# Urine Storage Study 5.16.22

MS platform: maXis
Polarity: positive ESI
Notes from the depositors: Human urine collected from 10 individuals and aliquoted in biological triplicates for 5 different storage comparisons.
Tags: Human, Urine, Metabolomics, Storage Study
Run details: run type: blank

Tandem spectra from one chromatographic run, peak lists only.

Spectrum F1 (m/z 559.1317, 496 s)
223.063 [4], 224.063 [1], 225.058 [3], 227.039 [3], 285.010 [1], 287.005 [1], 299.060 [1], 300.064 [1], 301.057 [2], 355.070 [2]
356.068 [2], 357.067 [5], 358.067 [3], 559.131 [100]

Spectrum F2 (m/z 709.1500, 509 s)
137.058 [5], 184.068 [7], 221.112 [5], 283.112 [6], 323.151 [4], 489.013 [6], 707.489 [4], 709.151 [100]

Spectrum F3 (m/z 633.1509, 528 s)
223.063 [2], 224.065 [1], 225.055 [2], 285.008 [1], 286.009 [1], 299.062 [2], 300.061 [1], 301.059 [3], 355.070 [2], 356.072 [3]
357.070 [4], 358.065 [2], 373.099 [1], 633.150 [100]

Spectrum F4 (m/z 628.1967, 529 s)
167.054 [11], 223.062 [46], 225.041 [21], 281.051 [13], 285.009 [37], 299.061 [48], 300.063 [12], 355.070 [100], 356.071 [39], 357.067 [19]
359.027 [23], 371.102 [25], 372.103 [10], 429.086 [12]

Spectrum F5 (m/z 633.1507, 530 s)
123.041 [2], 149.045 [2], 223.061 [2], 224.066 [3], 225.061 [3], 237.112 [2], 287.005 [2], 301.061 [3], 355.067 [5], 356.071 [3]
357.067 [7], 358.065 [3], 361.027 [2], 633.150 [100]

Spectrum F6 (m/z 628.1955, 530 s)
167.055 [14], 197.076 [14], 223.062 [35], 224.065 [15], 225.042 [30], 266.998 [14], 285.008 [45], 299.061 [44], 355.071 [100], 356.073 [21]
357.072 [14], 359.026 [19], 371.102 [13], 429.082 [16]

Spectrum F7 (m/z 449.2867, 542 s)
447.233 [5], 449.288 [100]

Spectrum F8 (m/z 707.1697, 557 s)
184.074 [2], 209.076 [2], 223.064 [3], 299.062 [2], 301.059 [3], 355.069 [4], 356.069 [3], 357.070 [6], 358.065 [2], 360.029 [2]
361.025 [2], 373.092 [2], 431.090 [2], 707.169 [100]

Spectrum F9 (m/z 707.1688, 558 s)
223.064 [3], 225.058 [2], 285.009 [2], 299.059 [4], 301.061 [2], 355.069 [4], 356.073 [3], 357.068 [7], 358.067 [2], 359.027 [2]
360.031 [2], 361.027 [3], 373.100 [2], 707.169 [100]

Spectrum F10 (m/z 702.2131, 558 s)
223.062 [42], 225.042 [19], 281.051 [18], 285.009 [34], 299.060 [54], 300.061 [17], 341.015 [12], 355.068 [100], 356.070 [34], 357.070 [18]
359.028 [46], 360.031 [12], 371.102 [28], 429.086 [23]

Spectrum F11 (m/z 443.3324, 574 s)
121.067 [9], 123.040 [11], 133.085 [5], 165.093 [10], 177.088 [6], 179.104 [6], 181.085 [8], 197.079 [12], 237.107 [7], 255.125 [6]
265.113 [8], 295.160 [7], 315.185 [6], 443.334 [100]

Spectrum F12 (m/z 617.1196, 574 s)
123.038 [92], 137.059 [46], 181.085 [35], 195.099 [37], 197.074 [46], 209.077 [49], 221.117 [36], 251.127 [41], 301.056 [40], 309.167 [41]
540.004 [100], 615.413 [37], 615.506 [97], 617.120 [71]

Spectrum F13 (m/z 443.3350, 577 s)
121.062 [11], 123.041 [11], 181.081 [11], 183.060 [5], 193.083 [6], 195.095 [8], 197.073 [7], 233.190 [11], 247.137 [5], 271.155 [6]
443.336 [100]

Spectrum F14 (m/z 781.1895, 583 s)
223.061 [4], 299.061 [6], 301.060 [6], 355.070 [10], 356.069 [8], 357.068 [10], 358.068 [3], 359.029 [5], 360.028 [4], 361.028 [4]
371.100 [4], 372.102 [4], 373.098 [4], 781.188 [100]

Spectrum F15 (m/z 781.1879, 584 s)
223.064 [5], 299.060 [6], 300.062 [4], 301.059 [6], 355.068 [10], 356.069 [7], 357.068 [12], 358.069 [5], 359.028 [4], 360.030 [4]
361.025 [5], 371.101 [4], 373.099 [4], 781.188 [100]

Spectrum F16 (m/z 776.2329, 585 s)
223.062 [26], 225.044 [15], 281.051 [12], 285.010 [23], 297.082 [13], 299.061 [51], 300.060 [13], 355.070 [100], 356.069 [36], 357.067 [15]
359.028 [36], 360.027 [14], 371.099 [26], 429.091 [24]

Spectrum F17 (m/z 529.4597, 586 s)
123.041 [7], 133.084 [6], 137.056 [3], 181.082 [12], 182.094 [3], 183.064 [3], 193.084 [3], 195.100 [3], 197.078 [4], 209.081 [7]
527.250 [3], 527.444 [18], 529.459 [100]

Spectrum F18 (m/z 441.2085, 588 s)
121.063 [48], 123.042 [100], 133.087 [37], 137.055 [58], 181.086 [48], 193.083 [43], 197.078 [40], 209.081 [55], 223.091 [52], 237.106 [33]
238.112 [38], 239.085 [34], 255.121 [41], 295.150 [45]

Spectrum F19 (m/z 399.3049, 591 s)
97.100 [6], 121.066 [13], 123.040 [6], 137.055 [5], 139.075 [5], 165.089 [11], 191.176 [5], 197.078 [8], 207.129 [5], 209.126 [5]
267.120 [5], 340.360 [6], 379.325 [6], 399.308 [100]

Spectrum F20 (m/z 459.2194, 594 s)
123.042 [18], 127.077 [5], 137.057 [6], 165.052 [7], 183.067 [6], 197.079 [7], 251.122 [5], 255.119 [6], 267.121 [8], 269.134 [5]
311.154 [7], 341.134 [5], 457.240 [6], 457.349 [100]

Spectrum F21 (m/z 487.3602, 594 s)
123.040 [6], 137.055 [5], 137.094 [4], 181.081 [10], 183.066 [4], 197.081 [6], 209.076 [7], 211.095 [5], 255.122 [6], 485.347 [4]
487.360 [100]

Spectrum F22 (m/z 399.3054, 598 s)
109.098 [5], 121.063 [28], 123.040 [10], 139.111 [5], 165.088 [7], 197.077 [5], 209.079 [9], 228.131 [4], 237.109 [4], 255.118 [6]
271.152 [5], 338.340 [7], 397.195 [5], 399.309 [100]

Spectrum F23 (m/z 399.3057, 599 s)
121.064 [24], 122.066 [5], 123.041 [15], 165.090 [14], 181.081 [10], 193.082 [6], 197.079 [5], 209.077 [10], 223.094 [6], 227.125 [5]
271.150 [6], 303.307 [7], 397.223 [5], 399.308 [100]

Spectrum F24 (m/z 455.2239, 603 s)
123.042 [80], 179.102 [34], 181.085 [58], 193.080 [51], 209.076 [100], 251.085 [40], 251.123 [34], 267.127 [35], 323.146 [35], 392.244 [35]
453.235 [85]

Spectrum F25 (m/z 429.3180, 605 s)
121.063 [7], 123.040 [9], 181.083 [6], 211.094 [5], 239.092 [5], 427.234 [6], 427.314 [5], 429.317 [100]

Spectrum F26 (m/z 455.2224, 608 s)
123.040 [100], 125.022 [33], 165.087 [53], 179.096 [31], 193.084 [43], 195.102 [37], 209.080 [45], 235.129 [34], 237.109 [38], 251.124 [31]
253.114 [31], 324.148 [31]

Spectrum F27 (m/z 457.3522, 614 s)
114.063 [5], 123.041 [13], 138.060 [6], 175.111 [5], 179.106 [6], 195.108 [5], 209.076 [11], 223.091 [5], 237.106 [6], 251.128 [6]
267.121 [6], 309.173 [5], 455.224 [9], 457.350 [100]

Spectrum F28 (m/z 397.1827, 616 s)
121.064 [100], 123.041 [36], 165.090 [30], 169.045 [19], 193.082 [21], 195.097 [20], 233.186 [31], 237.112 [18], 249.113 [19], 267.118 [24]
338.344 [18], 395.203 [22]

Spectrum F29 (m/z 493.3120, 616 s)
123.041 [9], 177.086 [9], 207.102 [8], 237.108 [6], 307.146 [6], 363.795 [5], 426.797 [5], 491.324 [6], 493.312 [100]

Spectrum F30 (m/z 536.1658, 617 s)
147.064 [9], 149.045 [23], 167.054 [24], 168.058 [9], 281.051 [24], 283.037 [10], 299.060 [100], 300.061 [31], 301.057 [13], 344.977 [17]
345.979 [10], 359.028 [17], 415.037 [21], 533.367 [9]

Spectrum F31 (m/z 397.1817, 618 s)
121.063 [52], 121.101 [30], 123.041 [36], 165.089 [100], 195.122 [32], 197.080 [27], 209.075 [29], 227.130 [26], 251.129 [30], 267.118 [28]
271.158 [39], 395.174 [33]

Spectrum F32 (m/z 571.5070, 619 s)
123.039 [15], 133.083 [8], 179.068 [8], 181.083 [9], 193.084 [7], 197.077 [9], 207.097 [9], 209.077 [11], 211.093 [6], 237.110 [5]
251.124 [6], 255.122 [11], 371.229 [5], 571.506 [100]

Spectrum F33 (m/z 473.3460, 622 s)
97.064 [7], 123.038 [11], 137.051 [5], 179.065 [8], 197.076 [6], 267.117 [7], 471.242 [6], 471.336 [12], 473.343 [100]

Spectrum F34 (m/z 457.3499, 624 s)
123.039 [7], 123.082 [7], 124.052 [5], 133.087 [5], 137.057 [6], 179.066 [8], 181.083 [6], 193.082 [6], 197.078 [9], 197.112 [7]
235.125 [5], 267.122 [5], 295.150 [6], 457.347 [100]

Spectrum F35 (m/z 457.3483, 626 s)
123.040 [14], 125.095 [5], 137.055 [5], 169.083 [6], 179.067 [7], 181.084 [7], 237.114 [5], 253.146 [6], 255.122 [7], 457.349 [100]

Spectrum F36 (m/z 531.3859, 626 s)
123.040 [10], 137.058 [7], 153.051 [4], 165.052 [4], 177.107 [4], 179.107 [4], 181.085 [9], 197.078 [9], 209.077 [7], 255.120 [5]
529.461 [4], 531.387 [100]

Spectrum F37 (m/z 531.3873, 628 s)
123.041 [10], 195.101 [8], 207.097 [8], 211.093 [5], 221.115 [6], 223.094 [5], 529.307 [5], 529.387 [12], 529.430 [6], 531.387 [100]

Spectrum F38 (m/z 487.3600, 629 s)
101.060 [4], 123.041 [9], 123.080 [6], 149.131 [4], 165.090 [3], 177.089 [4], 209.077 [7], 485.239 [4], 485.346 [6], 487.362 [100]

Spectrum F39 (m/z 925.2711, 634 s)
223.062 [17], 281.049 [12], 285.009 [13], 299.061 [30], 355.069 [100], 356.069 [41], 357.068 [23], 359.028 [30], 371.101 [44], 372.101 [17]
373.095 [13], 429.088 [29], 430.089 [13], 445.121 [14]

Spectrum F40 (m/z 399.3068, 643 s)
89.059 [6], 95.082 [5], 97.064 [4], 121.066 [15], 123.042 [7], 165.053 [4], 165.091 [12], 209.072 [7], 267.114 [5], 271.153 [10]
399.307 [100]

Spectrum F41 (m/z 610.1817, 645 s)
73.046 [15], 149.044 [20], 167.054 [20], 221.084 [21], 239.094 [55], 266.998 [18], 281.050 [21], 283.261 [25], 285.008 [46], 299.061 [50]
355.068 [100], 356.071 [31], 357.067 [23], 418.994 [16]

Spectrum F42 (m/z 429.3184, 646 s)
123.042 [7], 181.086 [6], 195.100 [6], 209.078 [9], 427.299 [10], 429.318 [100]

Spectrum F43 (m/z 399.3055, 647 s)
121.065 [18], 123.039 [5], 133.087 [4], 137.056 [6], 163.068 [5], 165.087 [7], 193.080 [5], 267.117 [4], 271.152 [5], 397.185 [5]
399.307 [100]

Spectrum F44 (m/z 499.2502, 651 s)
121.105 [52], 123.039 [86], 181.084 [100], 197.075 [80], 221.128 [50], 223.089 [49], 235.095 [48], 251.124 [59], 253.138 [64], 277.138 [48]
295.156 [69], 309.159 [48], 311.145 [60], 497.271 [52]

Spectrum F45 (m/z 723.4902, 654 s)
439.207 [10], 495.266 [53], 496.271 [15], 551.330 [64], 552.333 [26], 607.394 [60], 608.397 [23], 609.398 [5], 663.457 [40], 664.459 [18]
665.460 [4], 685.438 [100], 686.440 [31]

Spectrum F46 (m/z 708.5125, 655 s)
439.204 [22], 495.266 [88], 496.269 [32], 497.274 [5], 551.328 [100], 552.331 [30], 553.334 [8], 607.391 [77], 608.394 [32], 609.397 [10]
663.456 [67], 664.459 [33], 665.458 [8], 708.510 [22]

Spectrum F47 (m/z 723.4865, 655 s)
439.199 [7], 440.207 [4], 495.267 [45], 496.265 [11], 551.328 [52], 552.332 [20], 553.336 [5], 607.391 [46], 608.396 [18], 663.454 [31]
664.457 [14], 685.437 [100], 686.439 [36], 687.451 [5]

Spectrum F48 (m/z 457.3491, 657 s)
123.039 [12], 137.056 [6], 181.088 [5], 183.060 [5], 193.076 [4], 197.076 [10], 209.076 [8], 255.115 [5], 267.121 [5], 325.165 [4]
455.327 [5], 457.349 [100]

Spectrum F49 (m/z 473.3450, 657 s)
123.041 [8], 181.081 [5], 197.077 [6], 209.077 [12], 211.096 [4], 471.333 [7], 473.343 [100]

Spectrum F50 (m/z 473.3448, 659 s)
137.057 [5], 181.081 [5], 209.075 [6], 267.115 [5], 473.346 [100]

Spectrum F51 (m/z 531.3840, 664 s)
123.041 [5], 139.074 [4], 179.066 [6], 181.083 [4], 211.094 [4], 237.111 [5], 255.121 [5], 325.162 [4], 529.420 [5], 531.386 [100]

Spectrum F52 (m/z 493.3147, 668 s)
123.039 [8], 197.075 [5], 336.804 [7], 490.359 [6], 491.262 [7], 491.295 [6], 493.314 [100]

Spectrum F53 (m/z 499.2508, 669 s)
123.041 [75], 137.055 [53], 179.070 [60], 181.084 [54], 183.064 [46], 195.098 [48], 197.078 [56], 223.095 [50], 237.106 [100], 239.126 [44]
255.128 [41], 283.108 [41]

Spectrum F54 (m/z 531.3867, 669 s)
123.043 [7], 193.081 [4], 267.123 [3], 339.181 [5], 529.352 [4], 531.387 [100]

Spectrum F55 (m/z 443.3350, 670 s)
86.091 [3], 121.063 [10], 123.042 [4], 137.055 [4], 195.100 [4], 199.071 [3], 209.076 [3], 223.096 [4], 237.109 [5], 255.119 [5]
256.122 [3], 277.219 [3], 441.247 [4], 443.335 [100]

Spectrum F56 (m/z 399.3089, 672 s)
81.070 [3], 121.064 [6], 165.050 [5], 165.089 [11], 181.086 [5], 193.081 [4], 207.101 [3], 209.080 [7], 399.309 [100]

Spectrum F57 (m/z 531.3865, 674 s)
123.041 [10], 193.078 [4], 237.110 [4], 285.131 [4], 529.376 [7], 529.462 [4], 531.389 [100]

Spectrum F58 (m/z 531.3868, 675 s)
123.038 [7], 133.087 [4], 197.079 [6], 209.076 [4], 271.127 [4], 529.466 [5], 531.388 [100]

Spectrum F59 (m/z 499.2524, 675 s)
123.040 [100], 137.059 [31], 193.084 [35], 235.134 [37], 237.099 [38], 253.108 [31], 255.130 [30], 269.137 [36], 367.172 [48], 369.215 [30]
497.257 [34], 499.248 [36]

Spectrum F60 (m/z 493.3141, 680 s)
179.071 [5], 180.076 [5], 197.078 [6], 491.324 [16], 493.313 [100]

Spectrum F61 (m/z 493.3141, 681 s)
111.043 [5], 123.040 [9], 153.052 [5], 179.064 [5], 249.100 [4], 381.187 [6], 490.367 [4], 491.296 [5], 491.340 [10], 493.315 [100]

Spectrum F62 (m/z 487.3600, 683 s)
165.092 [3], 197.076 [3], 209.080 [5], 485.335 [3], 487.359 [100]

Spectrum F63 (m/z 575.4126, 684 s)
137.051 [6], 179.066 [5], 195.094 [5], 195.126 [6], 253.143 [8], 329.149 [5], 573.300 [6], 573.393 [8], 575.414 [100]

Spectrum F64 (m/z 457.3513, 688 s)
86.095 [5], 123.041 [15], 137.059 [7], 181.081 [7], 183.059 [7], 195.097 [5], 237.106 [8], 255.123 [5], 295.155 [5], 455.224 [7]
455.341 [5], 457.349 [100]

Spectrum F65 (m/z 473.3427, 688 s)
86.095 [6], 123.039 [6], 137.060 [10], 193.081 [5], 471.330 [5], 471.367 [5], 473.344 [100]

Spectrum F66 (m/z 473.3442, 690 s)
181.081 [7], 195.101 [5], 210.081 [6], 223.096 [5], 473.345 [100]

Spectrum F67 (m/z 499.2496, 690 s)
123.040 [74], 181.083 [100], 193.086 [65], 197.077 [39], 237.108 [77], 240.134 [38], 251.124 [45], 253.147 [38], 267.118 [41], 497.270 [75]
497.317 [39]

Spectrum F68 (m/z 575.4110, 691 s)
123.040 [10], 329.159 [7], 572.507 [5], 573.406 [9], 575.414 [100]

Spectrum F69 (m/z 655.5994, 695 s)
133.087 [9], 181.079 [10], 195.096 [5], 235.127 [6], 237.119 [6], 253.106 [8], 255.120 [7], 267.122 [6], 295.154 [7], 329.148 [6]
655.599 [100]

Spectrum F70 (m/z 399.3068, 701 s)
109.103 [5], 121.063 [11], 123.043 [17], 133.085 [8], 165.087 [6], 197.081 [9], 207.099 [6], 217.104 [5], 397.255 [5], 399.307 [100]

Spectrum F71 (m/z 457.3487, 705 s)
123.040 [18], 163.072 [7], 193.092 [8], 195.095 [7], 197.079 [10], 209.076 [10], 237.112 [7], 255.123 [5], 267.113 [6], 325.159 [6]
455.327 [8], 457.349 [100]

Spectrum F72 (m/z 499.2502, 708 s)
89.060 [61], 123.040 [100], 163.072 [82], 181.079 [93], 197.078 [72], 209.077 [63], 210.084 [52], 293.169 [60], 309.133 [58], 367.176 [58]
499.253 [93]

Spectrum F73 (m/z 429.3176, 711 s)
97.061 [5], 123.039 [5], 181.082 [5], 183.061 [5], 427.299 [5], 429.318 [100]

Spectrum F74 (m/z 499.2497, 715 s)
123.040 [100], 137.055 [67], 179.070 [39], 209.076 [89], 211.089 [42], 237.106 [37], 251.125 [52], 255.120 [54], 267.116 [38], 497.280 [37]

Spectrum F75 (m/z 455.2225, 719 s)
123.043 [84], 133.084 [55], 137.053 [52], 181.084 [36], 211.094 [100], 251.124 [87], 265.103 [34], 267.121 [60], 453.235 [39], 453.267 [47]

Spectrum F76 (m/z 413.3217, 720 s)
123.040 [19], 125.020 [6], 165.050 [6], 209.078 [10], 211.094 [5], 223.093 [8], 413.321 [100]

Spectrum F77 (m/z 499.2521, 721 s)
121.062 [28], 123.042 [100], 137.057 [38], 181.081 [40], 193.083 [35], 195.100 [28], 197.077 [44], 209.077 [32], 237.109 [27], 251.092 [34]
253.106 [37], 255.119 [36], 295.151 [42], 383.160 [24]

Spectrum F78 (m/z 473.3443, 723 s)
123.040 [8], 137.056 [6], 197.077 [11], 209.076 [5], 225.076 [6], 271.116 [6], 283.113 [6], 471.336 [13], 473.346 [100]
